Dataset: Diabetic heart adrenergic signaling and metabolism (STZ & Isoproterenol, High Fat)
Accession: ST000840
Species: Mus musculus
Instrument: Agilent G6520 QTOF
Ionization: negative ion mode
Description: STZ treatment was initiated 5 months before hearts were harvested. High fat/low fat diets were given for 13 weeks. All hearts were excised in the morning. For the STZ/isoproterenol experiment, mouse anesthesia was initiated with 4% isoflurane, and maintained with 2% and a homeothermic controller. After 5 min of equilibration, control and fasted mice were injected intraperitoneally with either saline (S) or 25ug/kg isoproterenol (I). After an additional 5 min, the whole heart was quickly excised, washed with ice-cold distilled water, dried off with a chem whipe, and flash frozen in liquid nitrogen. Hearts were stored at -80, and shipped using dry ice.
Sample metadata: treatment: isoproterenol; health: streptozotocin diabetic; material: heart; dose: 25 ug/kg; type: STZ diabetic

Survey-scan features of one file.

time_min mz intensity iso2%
7.91 796.514 1.0e3 -
7.91 739.491 8.0e2 -
7.93 537.489 4.3e3 -
7.93 802.533 1.9e3 -
7.93 684.574 1.2e3 -
7.93 649.438 9.7e2 -
7.94 130.073 1.2e3 -
7.94 136.002 1.1e3 -
7.94 856.529 1.0e3 -
7.96 149.053 4.6e3 -
7.96 176.037 1.3e3 -
7.96 227.193 9.5e2 -
7.96 309.207 8.2e2 -
7.96 855.546 8.1e2 -
7.97 743.518 3.3e3 -
7.97 804.530 2.7e3 -
7.97 750.517 1.3e3 -
7.97 642.538 1.2e3 -
7.97 465.128 8.9e2 -
7.99 832.498 1.1e3 -
7.99 778.533 9.3e2 -
8.01 801.540 8.1e2 -
8.01 539.128 8.0e2 -
8.02 172.092 9.6e2 -
8.04 575.463 3.4e3 -
8.04 777.530 1.4e3 -
8.04 442.119 1.3e3 -
8.06 738.483 1.5e3 -
8.06 331.251 9.3e2 -
8.07 884.525 1.1e3 -
8.07 600.214 9.7e2 -
8.09 599.478 1.4e3 -
8.09 116.957 1.1e3 -
8.11 635.188 1.5e3 -
8.11 122.961 9.0e2 -
8.14 762.488 3.0e3 -
8.14 130.077 1.3e3 -
8.14 289.045 1.1e3 -
8.16 183.955 3.0e3 -
8.16 171.098 1.4e3 -
8.16 170.074 1.3e3 -
8.16 116.955 9.4e2 -
8.17 965.971 1.9e3 -
8.17 172.949 1.6e3 -
8.17 206.038 1.0e3 -
8.17 840.537 9.8e2 -
8.17 891.530 8.4e2 -
8.17 637.187 8.1e2 -
8.19 328.951 2.1e3 -
8.19 514.267 2.1e3 -
8.19 285.094 1.8e3 -
8.19 147.039 1.5e3 -
8.19 959.946 1.3e3 -
8.21 330.951 1.2e3 -
8.21 475.944 9.7e2 -
8.21 465.113 8.5e2 -
8.22 871.514 2.1e3 -
8.22 658.553 1.5e3 -
8.22 932.561 1.2e3 -
8.22 827.540 8.3e2 -
8.24 723.480 9.5e2 -
8.26 163.992 2.8e3 -
8.26 761.510 1.7e3 -
8.26 171.095 1.7e3 -
8.26 562.498 1.4e3 -
8.26 580.951 1.3e3 -
8.26 711.954 1.1e3 -
8.27 564.978 3.7e3 29
8.27 656.553 2.9e3 -
8.27 931.556 1.7e3 -
8.27 433.959 1.5e3 -
8.27 806.499 1.2e3 -
8.27 865.549 1.2e3 -
8.27 937.979 1.2e3 -
8.27 284.255 8.4e2 -
8.29 598.479 3.7e3 42
8.29 867.548 1.4e3 -
8.29 894.568 1.2e3 -
8.29 689.987 8.2e2 -
8.31 882.544 4.0e3 -
8.31 329.226 1.7e3 -
8.31 401.934 1.1e3 -
8.31 408.135 1.0e3 -
8.31 145.982 9.9e2 -
8.31 830.976 8.6e2 -
8.31 310.985 8.3e2 -
8.31 899.532 8.2e2 -
8.32 815.000 2.2e3 37
8.32 211.124 2.0e3 -
8.32 808.992 1.7e3 -
8.32 889.542 1.2e3 -
8.32 538.989 1.2e3 -
8.34 558.971 2.4e3 -
8.36 907.558 3.4e3 -
8.36 915.558 1.3e3 -
8.36 929.546 1.2e3 -
8.36 895.542 1.1e3 -
8.36 891.547 1.0e3 -
8.36 1121.988 9.4e2 -
8.36 273.992 8.4e2 -
8.37 544.994 2.4e3 -
8.37 410.114 2.1e3 -
8.37 940.011 1.3e3 -
8.37 1006.552 1.2e3 -
8.37 184.090 1.1e3 -
8.37 236.081 8.6e2 -
8.39 649.436 1.1e3 -
8.39 934.008 8.9e2 -
8.41 536.990 3.2e3 -
8.41 1065.023 1.1e3 -
8.41 660.144 1.0e3 -
8.41 1131.569 8.9e2 -
8.42 787.012 2.3e3 39
8.42 917.570 9.3e2 -
8.44 711.922 8.1e2 -
8.46 423.082 3.6e3 -
8.46 919.033 1.3e3 -
8.46 1170.053 1.1e3 -
8.47 422.086 9.9e2 -
8.49 128.025 2.4e3 -
8.49 136.885 1.0e3 -
8.49 391.273 1.0e3 -
8.51 1024.060 1.1e3 -
8.54 108.007 8.9e2 -
8.56 341.073 3.2e3 -
8.56 912.024 1.5e3 51
8.56 1074.576 8.7e2 -
8.56 253.209 8.4e2 -
8.57 202.099 2.9e3 -
8.59 628.044 1.2e3 -
8.64 879.065 1.7e3 -
8.69 128.022 2.6e3 -
8.69 1064.087 1.9e3 -
8.69 1074.584 8.9e2 -
8.72 1024.014 2.0e3 -
8.74 1002.080 2.7e3 -
8.74 937.581 9.5e2 -
8.74 149.021 8.5e2 -
8.75 1136.084 4.0e3 -
8.75 376.021 3.4e3 -
8.75 128.026 3.3e3 -
8.75 252.011 1.4e3 -
8.77 1127.092 3.6e3 -
8.77 1063.089 3.6e3 -
8.77 503.030 2.9e3 -
8.79 1003.075 1.9e3 -
8.79 228.152 1.8e3 -
8.79 1001.894 1.5e3 -
8.79 999.894 1.5e3 -
8.79 1138.085 9.5e2 -
8.79 173.099 8.5e2 -
8.80 130.080 2.1e3 -
8.82 1063.587 3.3e3 -
8.82 627.046 2.6e3 -
8.82 754.053 1.1e3 -
8.82 408.133 8.7e2 -
8.84 1072.579 1.9e3 -
8.85 1045.988 3.8e3 -
8.85 1198.092 3.2e3 -
8.85 1136.585 2.3e3 -
8.85 1128.089 2.1e3 -
8.85 158.076 1.5e3 -
8.85 1073.081 1.2e3 -
8.85 880.063 9.5e2 -
8.87 375.026 2.3e3 -
8.87 999.589 8.6e2 -
8.89 1190.090 1.3e3 -
8.89 252.014 1.1e3 -
8.89 936.583 8.6e2 -
8.90 1073.579 1.9e3 -
8.90 628.042 1.8e3 -
8.94 1197.592 4.6e3 -
8.94 1148.073 4.1e3 28
8.94 1135.086 3.4e3 -
8.94 1135.586 2.2e3 -
8.95 899.050 2.4e3 -
8.95 1074.575 9.6e2 -
8.99 74.021 9.3e2 -
9.00 121.024 1.3e3 -
9.00 223.067 1.0e3 -
9.00 1146.577 9.0e2 -
9.02 525.013 1.3e3 -
9.05 775.034 2.1e3 -
9.07 274.991 1.2e3 -
9.07 649.023 8.9e2 -
9.09 1168.056 4.2e3 45
9.09 806.476 1.7e3 -
9.09 273.991 1.6e3 -
9.09 797.017 1.2e3 -
9.09 1082.584 1.2e3 -
9.09 922.025 8.5e2 -
9.10 832.493 1.7e3 -
9.10 410.113 8.4e2 -
9.12 808.991 1.7e3 -
9.12 830.969 8.8e2 -
9.14 1190.040 2.8e3 56
9.14 206.002 2.3e3 -
9.14 265.037 1.0e3 -
9.14 145.982 1.0e3 -
9.15 1087.001 4.2e3 39
